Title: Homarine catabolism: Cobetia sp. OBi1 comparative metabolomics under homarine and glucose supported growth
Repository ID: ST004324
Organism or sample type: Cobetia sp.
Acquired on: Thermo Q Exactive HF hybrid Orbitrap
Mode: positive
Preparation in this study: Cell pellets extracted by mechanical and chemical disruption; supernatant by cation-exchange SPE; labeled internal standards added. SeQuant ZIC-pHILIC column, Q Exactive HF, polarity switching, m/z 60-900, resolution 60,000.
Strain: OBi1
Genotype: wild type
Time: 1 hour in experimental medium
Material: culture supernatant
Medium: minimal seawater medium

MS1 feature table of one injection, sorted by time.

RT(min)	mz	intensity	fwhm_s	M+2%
11.99	61.062	1.9e4	23	-
11.99	216.113	1.9e4	29	-
12.01	150.103	1.8e4	125	-
12.03	147.077	2.0e4	28	-
12.03	343.154	1.9e4	40	-
12.03	188.948	1.9e4	34	-
12.03	82.053	1.8e4	18	-
12.04	402.885	2.3e4	24	-
12.04	222.950	2.1e4	26	-
12.04	457.880	1.9e4	9	-
12.04	317.046	1.9e4	20	-
12.07	112.062	1.2e5	20	-
12.07	85.052	2.2e4	16	-
12.09	233.112	5.5e4	67	-
12.09	242.223	3.3e4	57	-
12.09	96.958	3.3e4	33	-
12.09	202.922	2.1e4	18	-
12.09	199.054	2.1e4	54	-
12.09	300.885	1.9e4	11	-
12.11	218.937	3.4e4	24	-
12.11	382.877	3.2e4	32	-
12.11	375.938	2.6e4	28	-
12.11	476.891	2.2e4	17	-
12.12	113.046	1.7e4	17	-
12.14	399.891	3.2e4	19	-
12.14	401.888	3.2e4	24	-
12.14	340.349	2.2e4	18	-
12.14	313.984	1.8e4	9	-
12.15	75.100	1.4e5	6	-
12.17	180.109	2.4e4	41	-
12.18	140.959	2.5e4	19	-
12.18	142.996	2.0e4	18	-
12.18	166.050	1.9e4	63	-
12.20	102.092	1.4e5	8	-
12.20	400.888	9.5e4	95	-
12.20	390.965	2.3e4	54	-
12.22	100.051	2.3e4	19	-
12.22	173.069	2.0e4	20	-
12.23	352.260	2.4e4	57	-
12.26	180.087	2.4e4	16	-
12.26	355.368	1.8e4	12	-
12.26	227.385	1.7e4	30	-
12.28	102.092	1.3e5	34	-
12.31	314.147	1.8e4	10	-
12.32	118.087	1.2e5	11	-
12.32	117.114	4.3e4	40	-
12.34	369.135	2.3e4	28	-
12.36	637.226	1.8e4	16	-
12.37	337.154	4.8e4	12	-
12.37	374.195	4.0e4	14	-
12.37	215.089	3.4e4	10	-
12.37	425.217	3.4e4	11	-
12.37	558.136	2.1e4	14	-
12.37	415.102	2.1e4	15	-
12.37	179.064	1.8e4	17	-
12.39	74.061	1.1e5	121	-
12.39	89.042	2.8e4	10	-
12.39	476.164	2.7e4	11	-
12.39	282.031	2.6e4	22	-
12.39	323.057	2.4e4	21	-
12.39	76.076	2.2e4	52	-
12.40	434.138	7.3e4	16	-
12.40	461.129	5.9e4	15	-
12.40	375.139	3.9e4	8	-
12.40	400.222	3.1e4	11	-
12.40	614.241	3.0e4	7	-
12.40	730.299	2.8e4	8	-
12.40	227.385	1.8e4	8	-
12.40	141.114	1.7e4	48	-
12.42	399.128	1.1e5	16	-
12.42	731.303	6.8e4	11	-
12.42	418.160	4.2e4	15	-
12.42	392.116	3.4e4	12	-
12.42	563.091	3.3e4	15	-
12.42	433.104	3.3e4	16	-
12.42	481.120	3.2e4	12	-
12.42	106.053	3.2e4	6	-
12.42	726.347	2.4e4	10	-
12.42	565.087	2.0e4	7	-
12.42	477.205	1.9e4	12	-
12.42	395.118	1.8e4	7	-
12.42	429.016	1.7e4	79	-
12.43	211.042	2.7e4	16	-
12.43	588.233	2.6e4	11	-
12.43	153.077	1.8e4	32	-
12.45	483.111	2.9e4	19	-
12.46	115.123	8.4e4	515	-
12.48	82.014	2.0e4	50	-
12.50	63.064	3.3e4	160	-
12.50	541.109	1.8e4	11	-
12.50	183.102	1.8e4	6	-
12.51	86.061	1.4e5	47	-
12.51	211.170	2.1e4	71	-
12.53	75.100	1.4e5	15	-
12.53	103.062	3.0e4	32	-
12.53	216.113	2.0e4	8	-
12.53	151.087	2.0e4	99	-
12.54	97.077	1.2e5	72	-
12.54	106.053	3.2e4	17	-
12.54	181.011	1.9e4	13	-
12.57	171.092	2.3e4	22	-
12.59	313.996	5.2e4	86	-
12.59	318.080	2.7e4	26	-
12.59	317.046	2.1e4	30	-
12.62	196.108	9.9e4	8	-
12.62	203.956	3.2e4	22	-
12.62	260.981	2.0e4	13	-
12.65	81.045	9.8e4	179	-
12.65	78.956	3.4e4	27	-
12.65	121.029	1.9e4	70	-
12.67	475.894	1.9e4	15	-
12.70	422.870	2.7e4	13	-
12.70	230.917	2.3e4	28	-
12.72	140.959	1.8e4	36	-
12.73	162.929	3.0e4	36	-
12.73	168.946	1.8e4	18	-
12.75	151.098	1.8e4	47	-
12.76	146.981	1.2e5	838	-
12.76	144.928	6.3e4	35	-
12.76	202.922	3.1e4	19	-
12.76	552.871	2.0e4	24	-
12.76	452.881	1.9e4	24	-
12.78	106.087	1.3e5	143	-
12.78	212.074	9.8e4	24	-
12.78	97.040	9.5e4	21	-
12.78	123.056	5.8e4	13	-
12.78	107.061	5.3e4	8	-
12.78	86.097	3.1e4	25	-
12.78	478.865	3.0e4	23	-
12.78	93.045	2.9e4	71	-
12.78	106.053	2.7e4	10	-
12.78	120.081	2.6e4	10	-
12.78	108.045	2.4e4	22	-
12.78	140.144	2.4e4	103	-
12.78	401.887	2.3e4	24	-
12.78	299.044	2.0e4	23	-
12.78	375.117	1.9e4	19	-
12.78	85.040	1.8e4	75	-
12.78	179.064	1.8e4	115	-
12.78	395.920	1.8e4	27	-
12.78	136.950	1.7e4	11	-
12.79	96.056	9.7e4	8	-
12.79	120.056	6.5e4	5	-
12.79	126.078	2.7e4	39	-
12.79	106.066	2.7e4	14	-
12.79	113.046	2.6e4	16	-
12.79	70.041	2.6e4	17	-
12.79	134.097	2.3e4	23	-
12.79	334.090	2.1e4	16	-
12.79	135.067	2.1e4	14	-
12.79	122.060	1.9e4	24	-
12.81	322.910	3.4e4	25	-
12.81	186.944	1.9e4	23	-
12.82	136.062	2.4e4	46	-
12.84	102.092	1.3e5	42	-
12.84	128.107	2.0e4	32	-
12.84	355.369	1.8e4	9	-
12.84	246.243	1.8e4	32	-
12.86	84.081	2.4e4	32	-
12.86	162.009	1.9e4	14	-
12.87	112.062	1.2e5	17	-
12.87	144.102	2.0e4	191	-
12.87	160.023	2.0e4	35	-
12.87	304.900	1.8e4	15	-
12.87	224.909	1.8e4	70	-
12.87	99.092	1.7e4	76	-
12.87	392.960	1.7e4	35	-
12.89	187.127	2.1e4	109	-
12.90	93.041	4.5e4	106	-
12.92	405.054	2.3e4	34	-
12.93	125.082	9.1e4	205	-
12.93	105.043	5.3e4	42	-
12.93	82.053	2.6e4	56	-
12.93	126.103	1.8e4	205	-
12.95	398.041	2.1e4	26	-
12.95	536.166	1.9e4	154	-
12.96	268.947	4.5e4	25	-
12.96	241.110	2.6e4	17	-
12.96	106.053	2.4e4	7	-
12.98	117.103	2.4e4	57	-
13.00	387.939	2.6e4	23	-
13.00	371.327	1.9e4	38	-
13.01	321.967	3.9e4	23	-
13.03	106.053	3.0e4	14	-
13.03	288.995	2.8e4	21	-
13.03	602.881	2.2e4	22	-
13.03	456.883	2.1e4	50	-
13.04	196.108	7.0e4	17	-
13.04	485.064	4.6e4	24	-
13.04	329.018	2.4e4	23	-
13.04	97.085	2.2e4	59	-
13.04	286.958	2.1e4	24	-
13.04	141.047	1.7e4	10	-
13.06	364.028	1.0e5	22	-
13.06	362.994	2.5e4	22	-
13.06	171.092	1.8e4	24	-
13.07	448.959	6.0e4	13	-
13.07	486.915	4.6e4	13	-
13.07	471.944	2.7e4	14	-
13.07	456.074	2.6e4	13	-
